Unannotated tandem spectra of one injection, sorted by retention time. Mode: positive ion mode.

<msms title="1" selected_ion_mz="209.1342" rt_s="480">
<mass>94.0605 97.0332 98.0570 104.0485 105.0510 106.0631 108.0618 109.0775 110.0522 113.0681 114.0893 115.0546 119.0562 125.0698 132.0681 135.0933 137.0737 138.1286 146.0819 149.1073 154.0753 183.1482</mass>
<rel>10 8 74 10 9 13 8 8 14 8 100 12 11 14 8 16 8 28 10 12 12 10</rel>
</msms>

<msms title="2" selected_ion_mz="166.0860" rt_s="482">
<mass>89.0318 93.0542 97.0786 98.0849 103.0472 104.0440 104.0975 105.0651 106.0543 106.8465 107.0471 108.0436 110.0595 117.0618 121.0718 122.0696 123.0693 133.0655 145.9182 150.0906 155.0594</mass>
<rel>40 51 57 34 52 22 14 100 30 20 36 49 38 53 70 23 41 71 9 45 39</rel>
</msms>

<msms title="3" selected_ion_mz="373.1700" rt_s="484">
<mass>91.0527 94.0460 96.0431 110.0771 111.0743 122.0685 123.0790 124.0838 128.0325 129.0515 263.0728 272.1236 283.1222 295.0960 325.1199 339.1230 345.1628 353.1031 355.1811 358.1563 371.1732 373.1678</mass>
<rel>2 2 3 13 4 7 13 3 2 2 2 2 3 2 2 2 3 2 4 2 8 100</rel>
</msms>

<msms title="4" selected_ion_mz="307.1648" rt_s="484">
<mass>95.0568 96.0414 103.0512 107.0560 117.0344 122.0517 124.0753 130.0646 131.0659 138.0469 147.0842 158.0619 159.0752 177.0469 195.0895 287.1088 289.0934 290.1206 291.0785 292.0977 293.0718 305.1373</mass>
<rel>6 8 15 6 30 8 7 100 18 5 6 27 23 7 5 12 12 9 20 6 7 14</rel>
</msms>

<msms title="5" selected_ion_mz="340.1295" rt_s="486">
<mass>105.0722 107.0487 108.0708 115.0334 121.0477 130.0667 131.0774 134.0559 158.0646 251.1037 270.1396 280.1722 281.1767 293.1380 295.1359 296.1388 305.1382 321.1317 323.1378 324.1428 338.1590 340.1306</mass>
<rel>3 5 3 4 3 6 3 30 3 4 4 3 3 4 6 6 4 7 8 4 9 100</rel>
</msms>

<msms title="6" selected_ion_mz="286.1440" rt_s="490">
<mass>94.0589 116.0700 120.0429 125.0665 140.0481 143.0659 153.0645 266.0869 267.1115 268.1185 269.0998</mass>
<rel>5 3 5 16 6 10 3 3 100 17 5</rel>
</msms>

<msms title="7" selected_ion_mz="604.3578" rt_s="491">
<mass>125.0720 254.0966 309.1453 311.0905 312.1108 318.1595 326.1108 327.1770 329.1965 346.1411 349.1864 354.1737 364.1157 374.1589 375.1154 415.1299 487.1921 490.4478 586.3340 587.3283 588.2850 602.2964</mass>
<rel>48 34 35 60 35 46 38 32 32 43 41 36 52 96 53 32 37 34 34 100 32 36</rel>
</msms>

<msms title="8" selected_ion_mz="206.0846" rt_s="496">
<mass>91.0496 97.0134 98.0579 103.0503 104.0503 105.0579 106.0748 107.0629 108.0438 113.0360 115.0522 116.0482 117.0585 118.0601 120.0794 121.0057 130.0638 131.0659 132.0604 141.0819 149.1055 160.0686</mass>
<rel>14 25 12 52 36 22 10 22 23 10 81 23 68 29 13 11 100 16 34 12 11 19</rel>
</msms>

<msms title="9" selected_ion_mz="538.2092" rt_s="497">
<mass>264.0529 310.0551 311.0622 327.0899 328.0670 329.0805 346.0869 353.1063 409.1138 436.1304 449.1375 474.1901 475.1904 492.2083 493.1895 506.1989 510.2155 515.2202 520.2162 521.2527 536.2354 538.2059</mass>
<rel>15 39 15 14 49 33 27 12 20 13 13 52 13 21 12 15 30 18 22 12 14 100</rel>
</msms>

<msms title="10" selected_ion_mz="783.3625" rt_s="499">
<mass>272.0607 285.1177 306.1037 319.1264 328.1313 332.1184 351.1414 352.1461 359.1196 381.1089 384.0686 404.0651 422.1271 483.1479 498.2462 520.2822 529.1359 573.2166 574.2123 591.2307 592.2133 614.2524</mass>
<rel>15 20 17 23 25 15 28 16 24 26 22 19 20 19 18 18 16 100 60 97 16 30</rel>
</msms>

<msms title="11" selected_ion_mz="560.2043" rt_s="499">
<mass>98.0571 264.0793 266.1038 267.1053 268.1044 301.1501 312.1353 317.1307 323.1394 329.0703 349.1321 352.1837 398.1451 432.1667 436.1316 437.1380 474.1836 493.2017 516.2515 543.2302 557.2417 558.2361</mass>
<rel>6 5 100 11 5 5 7 8 5 6 5 6 29 5 9 7 6 11 5 8 7 6</rel>
</msms>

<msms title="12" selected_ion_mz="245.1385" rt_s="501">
<mass>91.0499 97.0384 98.0537 103.0516 104.0571 105.0675 112.0265 120.0795 121.0831 125.0684 131.0474 137.0706 153.0646 154.0737</mass>
<rel>5 3 14 55 5 5 4 100 11 5 5 4 5 15</rel>
</msms>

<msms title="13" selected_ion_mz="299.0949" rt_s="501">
<mass>89.0333 116.0484 117.0518 122.0729 123.0782 124.0767 144.0426 145.0507 156.0607 282.1267 283.1089 297.1485 299.0963</mass>
<rel>3 31 2 5 69 5 34 2 17 2 6 3 100</rel>
</msms>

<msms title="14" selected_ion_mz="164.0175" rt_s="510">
<mass>91.0486 94.1152 96.0015 97.0042 103.0644 105.0630 108.0440 109.0005 109.0529 110.0061 118.0335 122.0632 123.0870 147.1085</mass>
<rel>100 15 31 33 36 70 29 10 29 35 91 85 33 24</rel>
</msms>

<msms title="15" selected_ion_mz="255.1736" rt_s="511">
<mass>95.0517 97.0613 98.0616 99.0408 102.0405 104.0452 106.0696 108.0599 109.0301 111.0408 112.1259 113.1138 115.0526 120.0451 121.0725 124.0567 128.0543 130.1214 131.0611 133.0663 158.0682 253.1240</mass>
<rel>12 35 14 9 8 22 13 16 49 41 19 8 10 11 8 14 8 100 11 8 8 8</rel>
</msms>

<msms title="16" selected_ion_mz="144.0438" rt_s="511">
<mass>65.9673 96.0442 112.0170 113.0306 114.0210 127.0587 129.0503</mass>
<rel>19 32 79 100 25 28 17</rel>
</msms>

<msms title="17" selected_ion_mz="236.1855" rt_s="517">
<mass>94.0611 95.0574 96.0662 107.0589 108.0673 109.0726 121.0751 122.0824 123.0867 133.0758 135.0923 136.1044 139.0839 177.1418</mass>
<rel>5 6 5 13 4 5 50 100 12 16 17 3 5 10</rel>
</msms>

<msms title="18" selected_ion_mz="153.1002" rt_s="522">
<mass>92.0467 93.0513 95.0586 96.0577 97.0352 105.0384 106.0713 107.0597 108.0764 109.0774 110.0536 111.0489 112.0651 120.0437 122.0762 123.0496 124.0599 125.0663 134.0574 135.0935 137.0427 153.1010</mass>
<rel>15 10 100 14 37 19 9 10 8 18 13 27 12 31 12 16 86 8 20 8 30 10</rel>
</msms>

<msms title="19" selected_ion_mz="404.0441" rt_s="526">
<mass>110.0665 125.0679 144.0416 158.1002 255.0991 258.0979 270.1051 284.1231 287.1199 288.0782 301.1237 313.0819 351.1361 359.1815 364.0355 375.0371 384.1212 385.1481 387.0358 387.2126 401.6595 402.1754</mass>
<rel>47 36 55 57 49 44 40 45 44 75 45 35 36 57 58 83 55 100 73 34 40 79</rel>
</msms>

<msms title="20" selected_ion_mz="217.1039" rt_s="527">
<mass>91.0496 100.0349 102.0447 103.0518 104.0535 117.0558 118.0640 119.0676 128.0479 130.0639 131.0678 157.0775 158.0636</mass>
<rel>5 9 4 37 4 5 63 6 3 100 10 7 3</rel>
</msms>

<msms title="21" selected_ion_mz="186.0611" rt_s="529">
<mass>91.0492 93.0695 97.0081 98.0171 99.0199 100.0295 103.0534 104.0429 112.0219 113.0277 113.9644 116.0485 126.0382 127.0339 128.0620 137.0774 138.0875 153.0529 167.9862</mass>
<rel>11 5 21 4 16 5 3 3 26 16 5 4 100 4 4 4 4 5 4</rel>
</msms>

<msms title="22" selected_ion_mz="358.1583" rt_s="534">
<mass>95.0574 103.0516 105.0405 121.0653 122.0834 124.0275 130.0621 158.0571 159.0623 160.0867 251.1079 266.0778 310.1250 312.1108 314.1116 329.1476 338.1456 339.1620 340.1577 341.1560 342.1452 356.1804</mass>
<rel>16 8 7 9 9 6 100 18 7 6 6 7 10 7 6 10 10 39 15 14 16 25</rel>
</msms>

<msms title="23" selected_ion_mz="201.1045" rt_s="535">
<mass>91.0450 95.0294 106.0661 107.0448 109.0781 110.0692 115.0478 116.0541 117.0568 122.0779 128.0903 129.0545 130.0650 131.0767</mass>
<rel>34 78 41 45 33 33 46 44 75 41 34 39 100 38</rel>
</msms>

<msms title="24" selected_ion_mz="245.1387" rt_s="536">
<mass>91.0506 98.0554 103.0520 104.0552 105.0681 112.0254 120.0796 121.0824 125.0688 137.0697 153.0667 154.0734</mass>
<rel>4 29 47 5 3 3 100 11 3 3 6 12</rel>
</msms>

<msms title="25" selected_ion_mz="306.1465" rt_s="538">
<mass>94.0375 95.0311 105.0723 106.0595 108.0796 110.0548 115.0581 118.0678 120.0494 121.0657 122.0335 132.0426 137.0604 145.0946 146.0603 261.1047 262.1286 287.1226 289.1173 290.0987 304.1392 306.1438</mass>
<rel>13 7 14 12 8 7 8 7 11 10 12 20 18 7 8 7 9 14 8 24 33 100</rel>
</msms>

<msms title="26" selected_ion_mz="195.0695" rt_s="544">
<mass>91.0486 93.0503 94.0614 95.0553 97.0225 98.0618 101.0606 103.0503 104.0432 105.0561 107.0001 107.0560 108.0791 109.0543 111.0910 117.0578 121.0690 122.0790 123.1133 135.0910 153.0459 168.0840</mass>
<rel>38 62 42 50 100 34 24 26 39 57 24 24 67 44 28 32 84 31 43 38 24 72</rel>
</msms>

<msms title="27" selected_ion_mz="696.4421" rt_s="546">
<mass>306.1109 318.1389 319.1217 322.0722 323.1263 324.1353 347.1029 355.1820 363.1374 370.0917 372.1474 376.1504 377.1496 381.1815 392.1508 393.1542 399.1268 400.1402 679.4080 680.2454 680.4055 696.4344</mass>
<rel>4 4 4 6 4 6 6 4 4 5 5 9 13 4 4 4 5 4 53 4 26 100</rel>
</msms>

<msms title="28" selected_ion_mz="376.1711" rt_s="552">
<mass>107.0465 109.0775 120.0764 137.0756 157.0729 158.0613 257.1013 270.1190 275.1233 282.0954 300.0987 317.1072 334.1354 348.1661 349.1698 356.1187 357.1671 358.1165 359.1861 360.1231 361.1253 374.1587</mass>
<rel>32 13 5 15 4 5 31 8 5 8 8 14 11 9 4 7 7 8 5 100 14 14</rel>
</msms>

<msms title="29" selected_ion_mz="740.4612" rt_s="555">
<mass>266.1003 282.0749 283.2054 333.1735 356.0834 377.1327 379.0994 382.1735 387.0933 398.1537 400.1436 415.1287 420.1345 425.1205 430.1540 456.1856 485.5296 527.2203 723.4099 737.4223 738.4325 740.4577</mass>
<rel>3 3 2 3 3 4 2 2 2 10 4 3 2 2 5 3 2 3 3 3 14 100</rel>
</msms>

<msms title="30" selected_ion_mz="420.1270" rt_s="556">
<mass>110.0372 130.0644 133.0597 158.0607 169.1155 266.1188 271.0979 279.1145 283.1614 288.0896 299.1136 302.1055 303.1169 316.0998 324.0848 346.1808 377.1376 387.1707 388.0783 402.1502 418.1622 418.3141</mass>
<rel>46 84 43 97 41 60 54 78 42 79 100 72 56 49 59 55 45 41 40 48 97 68</rel>
</msms>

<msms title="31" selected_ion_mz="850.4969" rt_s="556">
<mass>291.1346 313.0164 334.0230 338.1065 340.0968 351.0892 357.0771 357.1969 391.1413 398.1348 454.1230 457.9994 481.1692 503.1356 570.2102 571.1622 608.1916 622.1401 640.1393 645.1334 784.3123 850.4859</mass>
<rel>35 29 43 29 27 28 35 31 41 100 30 33 35 28 33 28 33 34 39 33 36 63</rel>
</msms>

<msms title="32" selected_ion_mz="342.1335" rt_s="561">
<mass>95.0431 103.0574 115.0506 121.0707 125.0454 130.0631 167.0719 255.0659 264.0912 280.1306 282.1228 284.1284 296.0871 297.1143 298.0891 310.1240 315.2051 323.1494 324.1145 325.1118 340.0660 342.1348</mass>
<rel>3 3 5 6 3 6 5 5 4 3 9 3 4 4 3 3 3 9 3 8 9 100</rel>
</msms>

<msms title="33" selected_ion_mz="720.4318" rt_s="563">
<mass>98.0907 130.0668 267.0794 284.1375 331.0753 390.1571 413.3127 421.1448 423.1728 435.1636 435.2663 436.1621 437.1519 438.1723 439.1342 440.1661 441.1857 470.1881 704.4310 705.4518 718.3869 720.4297</mass>
<rel>2 1 1 5 1 1 2 2 2 1 1 2 1 4 2 2 7 1 3 1 3 100</rel>
</msms>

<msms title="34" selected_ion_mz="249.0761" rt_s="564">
<mass>89.0210 103.0482 104.0465 105.0602 106.0635 108.0725 114.0288 115.0531 116.0443 117.0238 118.0541 119.0453 120.1120 128.0471 129.0420 132.0754 134.0643 161.0418 163.0988 171.0616 231.0826 249.0743</mass>
<rel>5 9 16 5 7 7 8 12 71 100 8 5 5 8 7 5 5 7 5 12 6 5</rel>
</msms>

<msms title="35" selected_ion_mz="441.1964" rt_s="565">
<mass>98.0601 130.0632 131.0636 143.0889 144.0523 145.0445 203.2394 260.2354 261.2333 269.1083 270.1055 284.1390 285.1522 289.0842 293.1153 294.1919 394.1527 410.2606 423.1817 424.1776 425.1884 439.1682</mass>
<rel>7 53 8 7 6 8 6 57 10 24 10 79 6 8 10 13 7 8 100 28 13 8</rel>
</msms>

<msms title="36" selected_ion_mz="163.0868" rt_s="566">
<mass>94.0467 102.0245 103.0510 105.0636 109.0762 111.0187 118.0587 119.0430 119.9595 120.0712 120.9837 125.0012 125.0683 130.0398 144.0774 146.0716</mass>
<rel>29 27 100 23 28 39 47 30 5 66 6 27 35 23 22 10</rel>
</msms>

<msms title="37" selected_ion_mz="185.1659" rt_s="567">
<mass>90.1210 91.0674 95.0793 103.0459 104.0550 111.0384 112.0152 114.0586 115.0559 116.0501 127.9331 134.0541</mass>
<rel>15 54 52 35 23 43 100 39 45 34 24 56</rel>
</msms>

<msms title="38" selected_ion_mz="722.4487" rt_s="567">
<mass>130.0667 269.1010 284.1310 315.1131 354.1513 394.3043 412.3221 423.1786 438.1916 440.1439 441.1906 442.1856 442.2890 527.3007 550.2986 574.3553 704.4308 719.3595 720.2330 720.4304 720.6268 722.4482</mass>
<rel>3 3 5 2 2 2 2 5 2 2 16 3 7 2 2 2 3 2 2 43 2 100</rel>
</msms>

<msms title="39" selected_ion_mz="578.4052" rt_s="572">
<mass>98.0925 284.1366 295.0732 296.0932 298.1333 301.1427 304.1259 306.1304 309.0961 310.1098 315.1538 316.1523 329.1762 346.1146 398.3329 399.3442 416.3509 417.3516 576.1921 576.3880 576.5785 578.4050</mass>
<rel>2 1 1 2 1 1 1 1 1 2 1 1 1 1 1 1 3 2 1 12 1 100</rel>
</msms>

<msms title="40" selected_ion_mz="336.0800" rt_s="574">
<mass>94.0349 115.0436 248.0414 256.1051 264.0810 270.0992 271.1042 272.1207 273.1139 275.0736 278.0997 280.1980 286.0959 290.0666 291.0753 305.1790 316.1207 318.0848 319.0788 319.1648 319.2849 334.1457</mass>
<rel>44 44 74 43 46 79 48 45 67 61 42 43 80 77 59 62 57 94 100 63 58 49</rel>
</msms>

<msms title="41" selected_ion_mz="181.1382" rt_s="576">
<mass>93.0593 94.0527 99.0415 103.0501 106.0582 107.0658 108.0669 109.0994 110.0585 112.1135 113.0656 115.0552 118.0697 120.0536 131.9672 132.0742 133.0666 135.0854 136.0923 139.0472 147.0821 164.1236</mass>
<rel>64 37 33 69 67 87 40 99 65 43 33 44 35 51 36 37 59 100 35 60 49 40</rel>
</msms>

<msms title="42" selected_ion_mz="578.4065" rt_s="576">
<mass>98.0943 107.0785 133.1008 277.0995 283.0431 291.1040 296.1274 300.0785 303.1162 305.2315 308.0919 309.8073 310.0878 336.0759 361.1148 414.3362 416.3567 421.1291 562.1608 562.3586 576.3871 578.4026</mass>
<rel>5 3 2 3 3 3 3 2 3 2 3 2 4 5 3 6 3 3 2 3 56 100</rel>
</msms>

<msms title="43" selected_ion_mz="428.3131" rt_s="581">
<mass>91.0488 98.0897 105.0632 146.0606 256.1488 266.1092 296.1026 298.1254 300.1459 344.1616 356.2490 398.3013 399.3105 400.3232 410.2829 411.1843 411.2957 412.1624 412.3126 413.1277 426.3001 428.3115</mass>
<rel>2 6 2 2 2 2 1 2 2 1 2 21 4 2 3 2 2 2 1 2 11 100</rel>
</msms>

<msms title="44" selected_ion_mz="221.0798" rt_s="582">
<mass>91.0572 93.0479 94.0543 95.0773 103.0461 104.0451 105.0617 108.0756 109.0035 113.0438 115.0517 116.0514 118.0438 125.0582 128.0459 130.0528 133.0925 135.0921 139.0548 140.0464 141.0530 167.0675</mass>
<rel>11 17 14 12 13 11 19 29 9 14 100 22 22 10 22 17 10 17 69 81 17 25</rel>
</msms>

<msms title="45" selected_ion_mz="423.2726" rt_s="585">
<mass>95.0501 118.0673 120.0790 121.0741 130.0615 145.0762 249.1704 263.1242 270.0873 279.1338 281.0763 289.1115 290.0803 345.2350 378.1738 391.3556 396.1531 398.3009 405.1791 406.1618 421.1837 423.2693</mass>
<rel>11 18 41 23 27 11 13 12 12 11 11 11 14 11 11 11 11 15 13 18 38 100</rel>
</msms>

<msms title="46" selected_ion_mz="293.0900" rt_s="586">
<mass>96.0412 100.0731 103.0569 105.0821 107.0470 115.0583 120.0443 130.0667 132.0099 133.0696 165.0722 260.0553 261.0610 263.1381 267.0507 273.1000 274.1090 275.0865 276.1395 277.1104 278.0576 291.1682</mass>
<rel>18 14 14 16 17 27 27 39 14 16 24 17 22 14 14 67 77 98 16 17 14 100</rel>
</msms>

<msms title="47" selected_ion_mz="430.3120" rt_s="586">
<mass>96.0754 98.0945 105.0661 130.0670 256.1712 267.1104 274.1385 314.1961 328.1650 333.1043 340.0619 366.1242 369.1664 371.1604 398.3034 399.3055 410.3105 412.1803 414.1460 428.1497 428.3123 430.3133</mass>
<rel>3 18 4 6 3 5 3 4 5 3 3 3 3 3 10 6 6 5 3 7 42 100</rel>
</msms>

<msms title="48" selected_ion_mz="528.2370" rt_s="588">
<mass>130.0642 131.0678 172.0864 216.0778 243.0895 286.1547 287.1570</mass>
<rel>100 8 12 4 10 68 11</rel>
</msms>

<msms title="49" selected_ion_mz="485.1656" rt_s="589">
<mass>103.0516 104.0498 115.0569 116.0466 118.0676 119.0650 130.0637 145.0742 157.0634 158.0603 170.0749 171.1163 172.0882 173.0924 198.0671 199.0829 216.0856 243.0914 244.0874 336.2460 469.1717 483.2319</mass>
<rel>27 6 5 5 18 4 41 35 8 5 12 4 100 8 16 5 17 88 14 4 4 5</rel>
</msms>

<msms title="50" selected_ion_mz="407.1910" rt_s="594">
<mass>269.1098 270.1089 309.1881 378.1511 379.1607 380.1464 389.1394 389.2250 390.1472 405.1945 407.1898</mass>
<rel>16 5 4 100 18 6 3 4 5 3 32</rel>
</msms>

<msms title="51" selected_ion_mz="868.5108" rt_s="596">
<mass>91.0507 109.0480 119.0823 125.1066 282.0828 352.9748 359.0719 373.1570 393.0374 407.1791 420.1257 437.3666 482.1927 499.2410 513.1595 516.2293 553.2645 607.1078 655.2089 725.2557 851.5278 853.3088</mass>
<rel>58 88 59 68 86 97 59 64 100 91 67 62 70 67 70 62 61 61 62 62 77 76</rel>
</msms>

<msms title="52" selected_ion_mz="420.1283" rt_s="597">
<mass>98.0906 116.0447 117.0557 142.0625 155.0653 263.0683 280.1196 281.0953 288.0884 300.1110 302.1112 303.0970 337.0531 352.1139 387.1357 387.2601 401.1761 403.1408 404.1150 405.1002 418.1496 418.2999</mass>
<rel>30 45 31 32 43 31 31 48 52 100 43 32 36 31 32 38 59 41 37 98 57 57</rel>
</msms>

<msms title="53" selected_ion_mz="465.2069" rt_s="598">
<mass>94.0628 95.0093 107.0524 124.0735 130.0651 165.9347 257.1075 275.0811 276.2264 292.0944 304.1206 320.1877 334.1225 378.1538 379.1627 380.1454 405.1761 421.1687 445.1451 448.2078 449.2122 463.2136</mass>
<rel>7 5 10 6 10 6 8 7 5 9 8 5 7 100 23 9 35 7 8 5 9 24</rel>
</msms>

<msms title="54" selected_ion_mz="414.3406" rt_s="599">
<mass>91.0465 98.0941 105.0776 121.0843 126.1237 266.1187 267.1061 270.1169 278.1276 296.1800 311.0764 312.1012 330.1840 370.1879 379.1243 380.2787 382.2929 397.1318 398.1416 399.1545 412.1581 412.3198</mass>
<rel>9 67 8 9 11 7 9 10 8 8 7 7 8 9 10 12 13 7 11 8 10 100</rel>
</msms>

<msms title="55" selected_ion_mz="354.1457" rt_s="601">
<mass>95.0479 105.0611 111.0759 117.0518 118.0609 121.0764 130.0608 172.0678 258.1148 263.0977 282.1153 288.2348 291.1223 293.1612 301.1049 310.1483 334.1210 335.0584 335.1887 337.1560 338.1460 352.1725</mass>
<rel>29 19 25 21 47 21 18 19 23 22 23 22 18 32 24 100 38 21 33 25 68 60</rel>
</msms>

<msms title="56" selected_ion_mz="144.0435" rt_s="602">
<mass>89.0365 91.0493 112.0227 113.0346 115.0211 116.0484 117.0558 118.0649</mass>
<rel>8 84 10 12 5 4 59 100</rel>
</msms>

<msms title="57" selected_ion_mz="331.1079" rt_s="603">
<mass>105.0667 107.0493 115.0531 120.0635 130.0663 158.0603 159.0600 248.1086 257.1080 258.0887 269.0982 273.1031 285.1161 286.1778 287.1195 294.1027 303.1140 312.1298 314.1759 315.1090 329.1798 331.1080</mass>
<rel>2 2 1 2 18 4 1 1 4 1 1 18 3 2 4 2 2 1 3 14 2 100</rel>
</msms>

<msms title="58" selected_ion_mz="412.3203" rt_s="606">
<mass>98.0925 103.0405 104.0515 105.0650 106.0718 110.1008 122.0934 130.0615 282.1203 353.2891 354.2824 368.2942 378.2733 394.2589 395.1299 395.2870 396.2829 397.2896 410.3055 412.3182</mass>
<rel>11 1 1 6 3 1 2 1 1 1 1 1 1 2 1 1 1 2 21 100</rel>
</msms>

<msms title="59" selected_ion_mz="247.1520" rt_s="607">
<mass>91.0486 100.0738 103.0524 104.0540 105.0678 113.0339 117.0628 118.0634 119.0714 120.0795 121.0825 174.1280</mass>
<rel>8 5 73 9 16 12 4 5 4 100 11 4</rel>
</msms>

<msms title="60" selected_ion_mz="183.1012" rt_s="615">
<mass>91.0482 93.0500 95.0476 97.0244 99.0277 107.0555 109.1082 111.0116 111.0878 111.9995 113.0537 116.0464 117.0940 121.0656 121.9420 124.0142 127.0773 137.0677 148.0647 153.1008 154.0530 167.0638</mass>
<rel>100 47 53 68 30 29 56 34 20 33 50 31 27 49 6 40 34 28 14 31 26 25</rel>
</msms>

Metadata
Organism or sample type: Bacteria (unidentified marine isolate)
Mass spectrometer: micrOTOF-Q II
Study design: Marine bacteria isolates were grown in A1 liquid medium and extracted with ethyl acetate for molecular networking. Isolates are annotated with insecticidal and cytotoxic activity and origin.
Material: bacterial culture extract
Medium: A1 liquid medium
Method: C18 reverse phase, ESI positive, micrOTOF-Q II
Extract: ethyl acetate
Insecticidal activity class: C
Dataset: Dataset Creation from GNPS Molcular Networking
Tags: Marine, Bacteria
